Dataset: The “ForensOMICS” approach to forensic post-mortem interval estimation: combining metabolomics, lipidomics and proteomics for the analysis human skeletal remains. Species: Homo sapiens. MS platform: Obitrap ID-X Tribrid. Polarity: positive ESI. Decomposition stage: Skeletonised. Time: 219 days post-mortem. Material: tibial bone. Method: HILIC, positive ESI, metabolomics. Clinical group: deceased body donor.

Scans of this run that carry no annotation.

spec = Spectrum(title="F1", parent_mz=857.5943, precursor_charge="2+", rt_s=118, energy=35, mz=[173.4624,177.1114,309.9380,789.7343,848.1868,1272.2034,1509.5387,1596.7917,1686.3331,1689.8719], intensity=[1000,180,127,146,146,154,136,145,137,131])

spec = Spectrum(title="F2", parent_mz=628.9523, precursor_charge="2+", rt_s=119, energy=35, mz=[117.0903,133.0852,173.4548,173.4640,177.1115,199.1250,221.1368,961.3187,1212.8663,1213.8744], intensity=[222,1000,388,891,445,265,202,153,235,178])

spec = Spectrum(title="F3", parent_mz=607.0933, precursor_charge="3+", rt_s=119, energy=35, mz=[147.3589,147.3676,173.4608,177.1114,221.1374,222.1419,472.2870,591.3574,660.9551,1169.8516], intensity=[275,210,292,1000,489,183,203,797,184,352])

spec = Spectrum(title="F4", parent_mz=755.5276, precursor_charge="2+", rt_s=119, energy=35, mz=[133.0852,173.4576,173.4667,177.1115,221.1372,313.3092,598.7510,747.5152,755.5218,1229.8719], intensity=[578,1000,265,259,262,160,156,187,230,182])

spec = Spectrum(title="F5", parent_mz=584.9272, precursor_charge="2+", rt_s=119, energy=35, mz=[117.0903,133.0853,173.4614,177.1115,321.2057,326.1708,435.7801,745.8652,794.4586,1124.8129], intensity=[87,553,1000,297,83,92,85,84,86,114])

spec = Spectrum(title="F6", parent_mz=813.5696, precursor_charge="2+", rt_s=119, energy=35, mz=[173.4611,177.1114,221.1383,380.4658,459.3387,535.4593,687.8569,961.6011,1274.2767,1585.1495], intensity=[1000,121,132,112,110,111,111,107,116,107])

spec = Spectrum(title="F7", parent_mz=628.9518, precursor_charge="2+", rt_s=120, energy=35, mz=[117.0902,133.0852,173.4589,173.4680,177.1113,199.1245,221.1378,670.5930,1212.8707,1213.8732], intensity=[128,1000,1000,202,396,132,194,121,249,198])

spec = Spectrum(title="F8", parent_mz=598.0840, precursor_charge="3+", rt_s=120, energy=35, mz=[173.4534,173.4623,177.1112,199.1247,221.1373,251.6646,313.3094,353.2150,357.3370,740.4602], intensity=[202,1000,586,193,373,200,162,161,164,168])

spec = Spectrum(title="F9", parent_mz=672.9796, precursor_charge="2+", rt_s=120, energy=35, mz=[131.0697,133.0852,173.4542,173.4633,177.1114,221.1375,341.3406,397.2418,828.5076,1300.9218], intensity=[106,1000,97,570,587,334,132,96,103,417])

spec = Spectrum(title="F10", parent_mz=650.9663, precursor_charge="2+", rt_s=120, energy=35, mz=[133.0852,155.0985,173.4553,173.4648,177.1111,221.1374,265.1633,281.6294,379.8257,1256.8964], intensity=[1000,117,402,637,485,335,118,103,99,233])

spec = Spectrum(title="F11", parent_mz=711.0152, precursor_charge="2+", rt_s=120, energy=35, mz=[133.0852,147.3459,147.3564,147.3660,173.4616,177.1113,221.1367,339.8021,618.9117,747.7590], intensity=[1000,294,447,342,479,695,299,252,267,268])

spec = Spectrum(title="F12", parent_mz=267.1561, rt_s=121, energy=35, mz=[71.0544,98.9836,155.1418,209.0118,233.7608,267.1557], intensity=[38,473,39,40,40,1000])

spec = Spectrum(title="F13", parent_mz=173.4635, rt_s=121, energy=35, mz=[103.1371,104.1061,130.8655,171.8073], intensity=[889,864,835,1000])

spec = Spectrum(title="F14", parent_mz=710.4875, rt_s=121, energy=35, mz=[85.1010,87.0442,89.0598,102.0674,133.0861,177.1125,221.1389,311.2962,312.9660,542.9568], intensity=[149,415,1000,101,630,327,135,228,93,95])

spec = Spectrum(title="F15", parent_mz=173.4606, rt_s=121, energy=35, mz=[50.0198,64.8996,100.8617,141.1066], intensity=[808,822,1000,946])

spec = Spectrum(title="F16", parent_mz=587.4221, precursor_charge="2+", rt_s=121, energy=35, mz=[117.0902,133.0852,173.4609,177.1113,221.1374,285.2776,578.9084,696.4354,784.4863,936.6830], intensity=[127,1000,306,574,230,145,150,115,159,148])

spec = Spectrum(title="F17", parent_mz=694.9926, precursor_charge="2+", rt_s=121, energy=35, mz=[133.0852,173.4591,177.1114,221.1373,385.3670,589.1048,589.1548,669.4367,872.5378,1344.9449], intensity=[1000,769,423,277,129,96,111,98,130,118])

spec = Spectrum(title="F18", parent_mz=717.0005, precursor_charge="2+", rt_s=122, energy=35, mz=[133.0852,173.4569,173.4664,177.1112,221.1379,283.1734,341.3412,916.5616,1393.9247,1394.9270], intensity=[1000,625,175,486,207,116,215,117,130,203])

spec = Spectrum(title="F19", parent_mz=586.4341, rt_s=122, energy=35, mz=[89.0594,187.9743,190.2093,217.9508,271.1006,300.9747,346.1331], intensity=[1000,561,688,589,699,615,604])

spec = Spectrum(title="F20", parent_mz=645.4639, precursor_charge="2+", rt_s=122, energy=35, mz=[133.0852,173.4607,177.1112,221.1373,833.4679,877.4930,965.5489,1009.5727,1013.6887,1057.7151], intensity=[825,1000,266,189,265,294,245,167,235,304])

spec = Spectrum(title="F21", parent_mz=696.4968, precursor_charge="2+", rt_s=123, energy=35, mz=[133.0852,173.4574,173.4666,177.1111,199.1248,221.1375,283.2618,679.4063,1345.9603,1346.9633], intensity=[1000,625,205,534,148,246,207,206,250,167])

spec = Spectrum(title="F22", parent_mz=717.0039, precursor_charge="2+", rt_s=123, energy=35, mz=[133.0852,173.4569,173.4665,177.1111,221.1380,388.5613,422.8634,709.0026,1123.8466,1388.9698], intensity=[565,1000,421,259,124,120,122,158,145,218])

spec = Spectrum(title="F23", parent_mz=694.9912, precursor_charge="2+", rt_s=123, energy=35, mz=[133.0853,173.4591,173.4668,177.1114,221.1372,259.1880,265.1632,406.3377,1254.8708,1344.9620], intensity=[1000,423,138,616,411,121,150,125,135,185])

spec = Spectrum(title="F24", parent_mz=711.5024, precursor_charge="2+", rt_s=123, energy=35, mz=[133.0851,134.0885,173.4643,177.1111,713.5094,713.9803,877.4935,921.5180,965.5459,1145.7596], intensity=[1000,215,553,346,264,215,227,218,214,252])

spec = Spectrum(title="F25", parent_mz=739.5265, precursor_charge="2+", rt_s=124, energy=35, mz=[133.0852,173.4539,173.4634,177.1114,199.1237,221.1373,385.3680,739.5374,1433.0005,1433.9969], intensity=[905,207,1000,497,125,241,182,131,427,152])

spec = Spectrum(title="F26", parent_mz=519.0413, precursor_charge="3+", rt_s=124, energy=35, mz=[133.0852,173.4602,177.1113,199.1245,221.1373,229.6512,265.1632,309.1906,341.3403,547.3304], intensity=[1000,364,688,176,343,104,113,118,110,112])

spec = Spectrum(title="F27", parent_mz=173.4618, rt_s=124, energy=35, mz=[75.0496,79.9457,94.8860,131.1404,146.1536,159.0871], intensity=[848,813,779,798,879,1000])

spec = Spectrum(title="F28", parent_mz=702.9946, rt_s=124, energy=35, mz=[85.1013,87.0442,89.0598,117.0911,133.0862,177.1127,180.2308,267.7757,320.8470,429.1270], intensity=[175,248,1000,171,541,343,76,78,84,78])

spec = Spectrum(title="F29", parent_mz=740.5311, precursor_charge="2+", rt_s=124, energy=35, mz=[133.0853,147.3471,147.3564,147.3670,147.3761,173.4596,177.1117,221.1373,254.4516,1226.4858], intensity=[1000,214,319,241,220,319,557,476,211,221])

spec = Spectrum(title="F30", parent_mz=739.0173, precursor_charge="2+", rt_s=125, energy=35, mz=[133.0852,173.4551,173.4646,177.1114,221.1373,1132.0316,1168.8455,1432.9957,1434.0012,1474.5380], intensity=[1000,340,617,399,346,139,148,420,147,183])

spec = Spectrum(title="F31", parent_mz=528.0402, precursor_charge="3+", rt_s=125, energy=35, mz=[133.0852,147.3538,147.3626,173.4623,177.1113,199.1241,221.1372,519.3879,547.3308,679.4048], intensity=[1000,76,83,91,537,96,294,96,88,80])

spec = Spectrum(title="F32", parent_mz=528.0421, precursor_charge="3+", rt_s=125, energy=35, mz=[133.0852,155.0982,173.4578,177.1112,199.1245,221.1373,309.1895,341.3405,353.2156,1309.4720], intensity=[1000,131,304,646,201,376,129,91,88,85])

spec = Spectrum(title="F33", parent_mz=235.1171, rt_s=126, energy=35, mz=[54.0396,57.0695,59.0488,64.9372,87.0435,89.0593,103.0385,111.0756,161.1841], intensity=[405,512,407,363,705,1000,846,409,373])

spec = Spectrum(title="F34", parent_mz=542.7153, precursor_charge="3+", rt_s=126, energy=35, mz=[173.4618,177.1113,199.1241,221.1375,243.1503,270.8191,380.2044,745.3527,955.0137,1477.2792], intensity=[1000,885,524,503,205,192,193,189,208,210])

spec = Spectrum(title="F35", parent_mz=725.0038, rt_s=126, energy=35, mz=[85.1013,87.0442,89.0598,117.0911,130.1443,133.0862,177.1123,221.1391,376.2867,420.2441], intensity=[176,381,1000,160,103,521,192,189,115,105])

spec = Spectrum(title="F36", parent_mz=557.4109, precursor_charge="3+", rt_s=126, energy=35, mz=[155.0982,173.4566,173.4663,177.1112,199.1242,221.1373,243.1501,591.3600,652.4046,696.4338], intensity=[202,350,217,1000,248,513,225,142,126,146])

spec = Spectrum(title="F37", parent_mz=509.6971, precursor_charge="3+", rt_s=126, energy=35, mz=[131.0697,133.0852,134.0886,173.4600,177.1113,199.1241,199.6261,221.1373,548.3369,591.3599], intensity=[100,1000,125,534,557,104,115,311,98,91])

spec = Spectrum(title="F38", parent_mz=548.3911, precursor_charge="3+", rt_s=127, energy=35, mz=[177.1113,178.1146,199.1243,221.1373,221.6390,222.1402,265.1635,341.3408,342.3439,406.2475], intensity=[1000,183,194,433,234,152,165,155,188,165])

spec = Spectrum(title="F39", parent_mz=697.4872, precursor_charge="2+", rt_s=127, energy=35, mz=[133.0853,173.4606,177.1113,221.1377,329.3025,688.9725,689.4765,697.4872,1113.7882,1201.8345], intensity=[730,1000,487,175,98,106,89,85,88,118])

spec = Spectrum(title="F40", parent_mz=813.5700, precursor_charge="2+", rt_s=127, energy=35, mz=[173.4566,177.1113,807.0624,815.5747,816.0565,816.5493,816.6375,1009.5681,1229.7058,1305.8787], intensity=[448,434,226,1000,590,236,339,214,248,307])

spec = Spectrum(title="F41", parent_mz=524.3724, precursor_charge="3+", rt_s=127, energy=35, mz=[133.0852,134.0885,173.4587,177.1113,178.1144,199.1242,199.6259,221.1373,221.6390,222.1406], intensity=[1000,171,222,491,146,191,106,281,112,108])

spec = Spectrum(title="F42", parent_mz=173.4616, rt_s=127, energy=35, mz=[73.9441,76.0757,80.9257,128.9012], intensity=[800,892,998,1000])

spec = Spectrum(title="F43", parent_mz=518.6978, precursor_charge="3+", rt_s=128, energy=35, mz=[133.0852,134.0886,173.4590,177.1113,199.1244,221.1373,243.1508,265.1640,635.3813,668.6827], intensity=[1000,81,690,400,192,328,96,102,92,87])

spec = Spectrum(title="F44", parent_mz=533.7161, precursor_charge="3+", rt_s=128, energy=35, mz=[133.0851,134.0886,173.4565,173.4660,177.1113,178.1148,199.1242,221.1371,222.1412,243.1501], intensity=[1000,150,380,220,427,139,127,335,125,195])

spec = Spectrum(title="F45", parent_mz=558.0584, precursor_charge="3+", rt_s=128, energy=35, mz=[147.3522,147.3608,173.4621,177.1111,221.1373,255.4543,284.0383,353.2157,431.2047,931.6474], intensity=[298,334,446,1000,530,221,221,241,236,218])

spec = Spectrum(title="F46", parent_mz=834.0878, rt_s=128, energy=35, mz=[89.0591,133.0852,275.8439,326.7319,407.7119,419.6992,450.0571,468.6702,608.0430,789.3870], intensity=[1000,853,475,436,440,421,460,497,508,482])

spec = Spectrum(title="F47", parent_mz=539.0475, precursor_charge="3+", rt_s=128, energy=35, mz=[134.0885,173.4592,177.1113,177.6132,178.1147,199.1244,199.6260,221.1375,221.6390,222.1409], intensity=[385,325,1000,157,254,238,197,584,188,166])

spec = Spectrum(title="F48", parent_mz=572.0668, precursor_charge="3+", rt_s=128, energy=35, mz=[173.4584,173.4676,177.1113,199.1245,221.1375,243.1509,265.1625,341.3408,696.4391,1249.3961], intensity=[1000,150,646,122,450,127,106,161,128,110])

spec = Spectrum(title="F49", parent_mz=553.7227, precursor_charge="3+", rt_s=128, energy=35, mz=[177.1114,178.1147,199.1245,199.6258,221.1375,221.6389,222.1407,283.1740,309.1895,313.3090], intensity=[1000,221,310,153,548,169,171,202,143,133])

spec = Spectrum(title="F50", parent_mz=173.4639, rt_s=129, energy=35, mz=[93.5819,100.8645,111.4835,115.5709,119.8959,168.4470,168.6102,173.4673], intensity=[271,280,319,272,266,334,266,1000])

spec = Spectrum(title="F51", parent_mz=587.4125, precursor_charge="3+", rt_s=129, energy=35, mz=[173.4584,177.1113,178.1149,199.1244,221.1373,243.1499,283.1733,309.1893,341.3416,385.3662], intensity=[1000,870,158,235,681,195,186,215,216,224])

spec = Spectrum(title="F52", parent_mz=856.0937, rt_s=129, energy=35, mz=[97.1010,133.0852,201.1506,252.0163,348.8885,351.1096,381.9364,509.7859,509.8272,510.8429], intensity=[526,975,927,809,989,831,907,842,1000,832])

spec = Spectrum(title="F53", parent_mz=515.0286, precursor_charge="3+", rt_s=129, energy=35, mz=[133.0852,173.4614,174.0708,177.1112,199.1242,221.1379,251.0652,328.6378,337.8134,470.0760], intensity=[433,1000,90,259,148,221,154,105,102,168])

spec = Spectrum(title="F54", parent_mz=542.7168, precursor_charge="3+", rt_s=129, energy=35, mz=[155.0981,173.4604,177.1117,221.1373,230.9993,309.1866,364.7457,414.0726,517.4642,1589.4940], intensity=[109,1000,184,234,96,98,100,106,101,110])

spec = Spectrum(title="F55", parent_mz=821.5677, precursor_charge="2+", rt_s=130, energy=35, mz=[160.1452,173.4623,177.1111,221.1375,298.8917,335.4756,492.9310,606.9762,1052.0900,1417.7614], intensity=[101,1000,414,178,102,105,114,113,114,141])

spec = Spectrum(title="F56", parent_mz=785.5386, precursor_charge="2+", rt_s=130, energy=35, mz=[133.0852,173.4595,177.1112,221.1370,255.5029,329.3038,503.8090,642.4863,688.9557,785.5370], intensity=[857,1000,470,188,132,120,125,111,131,515])

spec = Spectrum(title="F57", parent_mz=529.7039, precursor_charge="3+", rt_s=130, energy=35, mz=[133.0852,173.4584,173.4677,177.1112,221.1373,265.1635,345.0865,1047.1434,1269.6458,1466.3386], intensity=[410,1000,161,282,140,104,83,90,86,87])

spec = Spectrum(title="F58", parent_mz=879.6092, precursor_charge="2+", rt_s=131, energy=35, mz=[147.3484,147.3574,173.4594,873.1001,881.6113,882.0989,882.5985,1097.6160,1393.9348,1452.8260], intensity=[152,178,193,147,1000,517,292,163,203,152])

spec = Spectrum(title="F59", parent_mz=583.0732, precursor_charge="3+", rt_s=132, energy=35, mz=[177.1112,178.1146,199.1242,199.6259,221.1374,221.6391,222.1406,265.1636,313.3090,353.2162], intensity=[1000,214,245,188,465,247,164,205,257,144])

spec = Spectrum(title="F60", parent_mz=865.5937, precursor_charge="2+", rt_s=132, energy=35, mz=[173.4637,177.1110,199.1243,221.1370,313.3085,858.0801,858.5839,867.0944,867.6006,1406.9681], intensity=[353,605,118,319,186,187,117,1000,117,125])

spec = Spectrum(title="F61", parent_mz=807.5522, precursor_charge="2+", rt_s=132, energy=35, mz=[173.4563,173.4639,177.1110,221.1376,332.7073,699.1320,764.9354,807.5504,990.2547,1523.9235], intensity=[432,477,437,496,263,270,264,1000,259,327])

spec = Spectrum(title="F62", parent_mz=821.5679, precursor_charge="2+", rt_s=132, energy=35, mz=[161.1163,173.4536,173.4630,177.1111,221.1371,243.1503,313.3086,814.0576,1048.6444,1361.9380], intensity=[155,217,1000,550,231,131,199,176,134,160])

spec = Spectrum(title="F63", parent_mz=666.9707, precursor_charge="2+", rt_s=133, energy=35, mz=[133.0852,173.4497,173.4527,173.4625,177.1111,199.1249,221.1375,311.2940,666.9695,872.5302], intensity=[1000,152,170,896,477,146,303,168,205,139])

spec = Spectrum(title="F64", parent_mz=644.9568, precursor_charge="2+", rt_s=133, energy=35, mz=[133.0852,173.4632,177.1114,221.1384,313.3089,390.9563,627.0527,936.3406,1052.7566,1207.1577], intensity=[1000,804,480,207,225,213,217,229,326,218])

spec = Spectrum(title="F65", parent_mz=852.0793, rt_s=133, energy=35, mz=[129.1232,133.0851,166.8925,169.0081,185.8685,198.7785,329.3026,465.2394,625.8667,632.7790], intensity=[392,1000,370,463,370,333,548,437,492,436])

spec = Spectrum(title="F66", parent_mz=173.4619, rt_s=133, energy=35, mz=[75.3759,79.0621,99.2202,104.7241,109.1707,119.8298,124.6711,135.2067,145.2024,173.4639], intensity=[114,121,125,115,147,149,153,149,138,1000])

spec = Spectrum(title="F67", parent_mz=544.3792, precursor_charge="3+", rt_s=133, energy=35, mz=[173.4623,177.1112,184.5031,196.2504,221.1366,604.3367,707.1242,902.0546,1120.3070,1249.0955], intensity=[1000,138,103,103,146,107,109,108,122,113])

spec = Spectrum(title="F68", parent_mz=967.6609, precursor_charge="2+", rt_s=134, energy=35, mz=[173.4613,177.1113,221.1375,341.3407,350.8385,787.4379,883.0752,967.6589,1001.8441,1876.8265], intensity=[1000,456,190,155,107,102,110,783,99,115])

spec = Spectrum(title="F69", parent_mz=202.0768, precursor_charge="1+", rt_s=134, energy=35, mz=[65.0348,65.0876,67.0780,83.1019,88.1208,96.9881,142.8429,202.0768], intensity=[30,30,32,29,30,33,30,1000])

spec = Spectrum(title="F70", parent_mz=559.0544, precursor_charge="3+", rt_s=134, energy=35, mz=[152.6034,173.4603,177.1113,221.1374,239.8316,240.1627,265.1633,297.1140,615.0519,1515.6665], intensity=[65,1000,148,146,65,65,78,73,91,87])

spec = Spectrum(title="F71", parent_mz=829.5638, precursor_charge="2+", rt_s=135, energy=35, mz=[147.3396,147.3493,147.3588,147.3671,173.4633,733.1558,829.5675,1082.7672,1106.4711,1225.5623], intensity=[485,566,1000,632,574,449,769,459,455,429])

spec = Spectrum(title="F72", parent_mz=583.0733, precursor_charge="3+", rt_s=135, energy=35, mz=[173.4547,173.4641,177.1114,199.1243,221.1374,323.6986,360.3928,547.3309,784.4797,988.0207], intensity=[369,1000,453,191,190,152,149,157,165,171])

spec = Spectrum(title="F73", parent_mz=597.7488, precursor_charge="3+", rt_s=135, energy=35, mz=[173.4593,175.0955,177.1113,221.1372,222.1397,357.3373,501.1131,853.5427,945.9084,1212.7603], intensity=[489,220,1000,685,260,228,220,225,224,245])

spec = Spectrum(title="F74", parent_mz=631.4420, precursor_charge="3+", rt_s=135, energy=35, mz=[173.4613,177.1115,190.2363,201.5457,382.8772,394.7100,631.4397,946.1638,955.6426,1846.3903], intensity=[1000,643,411,443,427,492,698,467,555,566])

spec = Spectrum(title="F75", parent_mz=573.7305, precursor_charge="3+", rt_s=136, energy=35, mz=[173.4540,173.4634,177.1114,221.1373,440.5704,656.6430,734.0473,802.6984,949.9349,1327.0892], intensity=[235,1000,194,180,107,105,97,100,100,95])

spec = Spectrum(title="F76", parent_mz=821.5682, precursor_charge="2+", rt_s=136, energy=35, mz=[165.3947,173.4592,176.1230,177.1110,187.9548,221.6381,272.0192,518.1355,814.6349,1576.2031], intensity=[102,1000,99,350,107,98,97,118,130,135])

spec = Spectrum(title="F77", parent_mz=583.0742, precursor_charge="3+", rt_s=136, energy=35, mz=[147.3424,147.3524,147.3608,173.4616,177.1112,178.1146,221.1368,254.2551,292.4633,371.2261], intensity=[196,242,369,369,1000,173,596,179,176,428])

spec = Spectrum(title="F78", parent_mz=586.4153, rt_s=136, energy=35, mz=[89.0591,90.0802,90.1032,236.1320,378.8737,470.7454], intensity=[1000,641,813,706,869,646])

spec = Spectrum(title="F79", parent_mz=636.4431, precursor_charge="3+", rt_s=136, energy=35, mz=[173.4567,173.4662,177.1113,199.1243,221.1374,243.1505,341.3405,629.4532,784.4853,1081.7922], intensity=[502,237,1000,213,618,251,217,280,200,200])

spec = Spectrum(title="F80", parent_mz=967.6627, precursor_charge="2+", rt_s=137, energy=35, mz=[173.4554,173.4656,177.1112,199.1244,221.1373,341.3404,353.2157,385.3672,959.6468,967.6586], intensity=[213,228,813,138,368,263,139,206,314,1000])

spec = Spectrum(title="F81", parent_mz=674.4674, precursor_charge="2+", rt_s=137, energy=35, mz=[133.0852,173.4586,177.1112,469.3764,588.8691,604.7975,618.3433,624.5060,674.4636,901.1486], intensity=[413,1000,340,198,204,197,186,184,199,192])

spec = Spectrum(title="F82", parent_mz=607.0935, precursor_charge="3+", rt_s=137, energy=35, mz=[173.4631,177.1114,207.6377,221.1376,229.6507,397.2700,499.0430,591.3521,640.3024,1645.0364], intensity=[1000,832,116,226,142,119,128,141,139,117])

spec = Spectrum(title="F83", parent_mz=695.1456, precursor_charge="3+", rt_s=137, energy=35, mz=[173.4561,173.4654,177.1114,221.1376,632.5472,679.4070,696.9788,881.1140,1268.4824,1377.8480], intensity=[441,394,661,197,185,1000,275,205,187,241])

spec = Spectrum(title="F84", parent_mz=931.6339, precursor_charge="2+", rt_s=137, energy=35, mz=[173.4589,177.1115,221.1376,314.3137,823.9622,933.1363,933.6371,934.1199,1670.1047,1807.1588], intensity=[335,296,197,179,209,1000,519,344,210,193])

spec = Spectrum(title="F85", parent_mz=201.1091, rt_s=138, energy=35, mz=[61.8272,62.3059,73.4834,85.4859,114.5717,145.8764,173.4549,173.4644,182.2681,201.1089], intensity=[91,94,87,97,86,98,376,788,83,1000])

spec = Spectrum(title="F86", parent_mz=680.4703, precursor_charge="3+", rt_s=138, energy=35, mz=[177.1113,221.1374,229.6508,243.1507,265.1631,283.1743,341.3403,353.2157,385.3667,664.4549], intensity=[1000,673,171,240,231,177,237,181,250,378])

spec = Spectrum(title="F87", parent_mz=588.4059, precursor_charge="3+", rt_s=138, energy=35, mz=[173.4579,173.4669,177.1115,300.8936,413.4880,921.7408,1028.3506,1231.2073,1466.7885,1523.4393], intensity=[1000,177,189,80,100,107,107,96,118,114])

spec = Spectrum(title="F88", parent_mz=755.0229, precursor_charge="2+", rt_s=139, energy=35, mz=[131.0697,133.0852,173.4550,173.4640,177.1113,221.1375,227.3452,258.6526,755.0205,1321.8440], intensity=[192,1000,255,441,374,230,139,234,402,162])

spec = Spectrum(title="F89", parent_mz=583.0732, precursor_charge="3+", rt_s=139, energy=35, mz=[173.4587,177.1114,215.7177,221.1373,265.1631,283.1744,420.6566,538.5345,1474.5181,1503.7683], intensity=[1000,472,104,168,115,104,116,131,106,104])

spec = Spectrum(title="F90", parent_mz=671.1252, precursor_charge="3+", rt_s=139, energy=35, mz=[173.4606,177.1115,199.1244,221.1376,229.6508,357.3350,463.7910,888.6063,1114.0995,1916.7633], intensity=[1000,429,185,318,103,137,97,112,102,113])

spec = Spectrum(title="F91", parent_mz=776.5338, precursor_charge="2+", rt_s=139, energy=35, mz=[133.0852,173.4582,173.4661,177.1116,371.0999,385.3682,389.7809,551.3217,776.5312,1018.5926], intensity=[703,470,324,491,350,240,239,241,1000,247])

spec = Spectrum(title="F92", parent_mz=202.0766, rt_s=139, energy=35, mz=[95.2753,98.1797,102.4870,120.0364,138.7341,141.2306,157.5114,173.4548,173.4645,202.0768], intensity=[32,32,29,29,34,33,35,166,344,1000])

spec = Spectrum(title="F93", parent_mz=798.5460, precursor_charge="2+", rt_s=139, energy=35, mz=[133.0851,147.3532,147.3614,173.4596,177.1113,279.7563,323.6292,363.2287,798.5452,1458.0491], intensity=[475,334,268,389,240,207,187,195,1000,188])

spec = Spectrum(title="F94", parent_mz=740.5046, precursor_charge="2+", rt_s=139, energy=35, mz=[133.0853,173.4552,173.4655,177.1110,415.1513,455.5696,541.1637,779.4808,1086.6680,1423.3893], intensity=[439,935,1000,172,164,197,164,170,175,177])

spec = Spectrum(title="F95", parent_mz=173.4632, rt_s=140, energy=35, mz=[57.3721,63.5052,67.4913,70.5371,75.4775,76.7729,103.4725,109.8469,126.7895,173.4664], intensity=[163,189,151,167,159,168,176,160,163,1000])

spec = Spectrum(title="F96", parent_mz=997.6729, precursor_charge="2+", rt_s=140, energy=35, mz=[173.4626,177.1112,221.1373,251.6624,313.3086,675.5280,789.5273,989.6628,997.6839,1916.5559], intensity=[249,271,111,112,161,132,111,131,1000,189])

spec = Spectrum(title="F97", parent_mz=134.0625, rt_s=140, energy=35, mz=[52.0461,56.0491,59.9899,88.0211,97.1050,116.0522,134.0628], intensity=[107,162,239,253,130,138,1000])

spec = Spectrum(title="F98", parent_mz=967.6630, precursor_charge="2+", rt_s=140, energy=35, mz=[173.4636,177.1111,221.1371,341.3412,353.2164,385.3669,397.2421,959.6505,967.6586,1566.0808], intensity=[557,721,406,226,190,247,170,174,1000,174])

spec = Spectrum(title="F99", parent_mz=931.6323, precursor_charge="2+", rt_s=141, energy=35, mz=[173.4571,173.4664,177.1112,199.1248,221.1372,559.1619,923.1198,931.6302,1447.5112,1534.6429], intensity=[903,406,390,192,177,149,152,1000,162,160])

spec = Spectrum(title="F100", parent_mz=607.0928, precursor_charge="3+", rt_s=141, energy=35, mz=[173.4526,173.4634,177.1112,221.1374,353.2546,477.6693,589.4661,591.3560,716.4413,1314.3668], intensity=[340,1000,714,483,271,206,230,440,189,224])
